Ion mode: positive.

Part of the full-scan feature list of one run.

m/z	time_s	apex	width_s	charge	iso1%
111.518	648	2.4e1	9	-	-
130.008	649	1.7e1	14	-	-
112.956	649	1.0e1	5	-	-
115.961	650	2.1e1	3	-	-
520.261	650	4.7e1	3	-	-
182.189	650	6.1e0	6	-	-
141.963	651	5.6e1	25	-	-
111.522	651	2.7e1	4	-	-
114.970	651	8.1e0	5	-	-
169.979	651	1.3e1	3	-	-
153.990	651	5.1e0	6	-	-
303.878	652	8.1e0	4	-	-
128.953	652	3.9e1	12	-	-
113.016	652	1.8e1	5	-	-
117.954	652	1.4e1	7	-	-
110.017	653	3.6e1	29	-	-
112.963	653	1.2e1	6	-	-
184.983	656	2.5e1	6	-	-
159.966	656	1.1e1	9	-	-
101.069	656	1.3e1	3	-	-
102.011	656	9.1e0	3	-	-
127.964	656	6.1e0	3	-	-
241.887	657	1.6e1	6	-	-
111.518	657	2.7e1	14	-	-
130.968	658	3.1e1	12	-	-
117.933	658	1.0e1	4	-	-
331.135	659	2.6e1	3	-	-
158.003	659	2.0e1	2	-	-
111.982	659	1.9e1	8	-	-
553.412	659	1.4e1	3	-	-
333.139	660	3.1e1	3	-	-
349.141	660	1.2e1	3	-	-
112.514	660	1.0e1	4	-	-
137.963	660	8.1e0	9	-	-
578.268	660	1.8e1	3	-	-
335.131	660	1.4e1	4	-	-
645.352	660	6.1e0	4	-	-
135.117	661	7.1e0	4	-	-
143.956	661	2.3e1	5	-	-
112.517	661	1.5e1	4	-	-
101.012	662	7.1e0	7	-	-
141.957	663	4.6e1	28	-	-
146.982	663	6.1e0	4	-	-
102.012	663	6.1e0	6	-	-
117.958	664	1.1e1	15	-	-
114.974	664	8.8e0	9	-	-
158.001	664	2.9e1	5	-	-
111.977	664	1.5e1	8	-	-
101.070	664	1.1e1	2	-	-
432.879	664	9.7e0	4	-	-
113.965	665	5.2e1	5	-	-
128.952	665	3.3e1	5	-	-
139.988	665	3.1e1	4	-	-
130.965	665	2.7e1	6	-	-
169.974	665	1.1e1	5	-	-
112.961	665	9.3e0	6	-	-
112.520	666	1.5e1	8	-	-
829.343	666	9.1e0	10	-	-
696.415	666	1.6e1	5	-	-
757.418	666	8.1e0	3	-	-
697.394	666	7.1e0	4	-	-
100.013	666	6.1e0	3	-	-
145.923	666	5.8e0	8	-	-
114.967	667	6.1e0	4	-	-
499.330	667	1.4e1	4	-	-
130.012	667	1.2e1	5	-	-
775.419	668	2.0e1	8	-	-
115.962	668	1.7e1	4	-	-
165.988	668	1.2e1	5	-	-
101.509	668	9.1e0	4	-	-
528.229	669	1.3e1	4	-	-
559.159	669	2.1e1	5	-	-
559.173	670	2.1e1	6	-	-
831.342	670	6.1e0	4	-	-
128.955	671	3.1e1	8	-	-
417.233	671	5.5e0	4	-	-
102.092	672	1.1e1	4	-	-
130.967	672	3.0e1	11	-	-
145.959	673	1.5e1	2	-	-
139.023	673	7.1e0	4	-	-
184.986	673	2.5e1	7	-	-
115.966	674	2.1e1	5	-	-
500.269	674	1.1e1	6	-	-
110.518	674	9.1e0	3	-	-
100.009	675	1.6e1	5	-	-
412.202	676	3.7e1	5	-	-
101.066	676	8.5e0	6	-	-
542.307	677	4.2e1	5	-	-
128.949	677	3.2e1	4	-	-
143.960	677	2.2e1	6	-	-
184.072	677	1.3e1	4	-	-
523.615	677	9.8e0	4	-	-
287.622	677	4.1e1	3	-	-
158.000	677	2.8e1	5	-	-
547.287	677	1.3e1	5	-	-
452.238	678	5.3e1	7	-	-
288.627	678	1.9e1	4	-	-
169.975	678	1.0e1	10	-	-
604.243	678	9.9e0	5	-	-
333.252	678	9.1e0	6	-	-
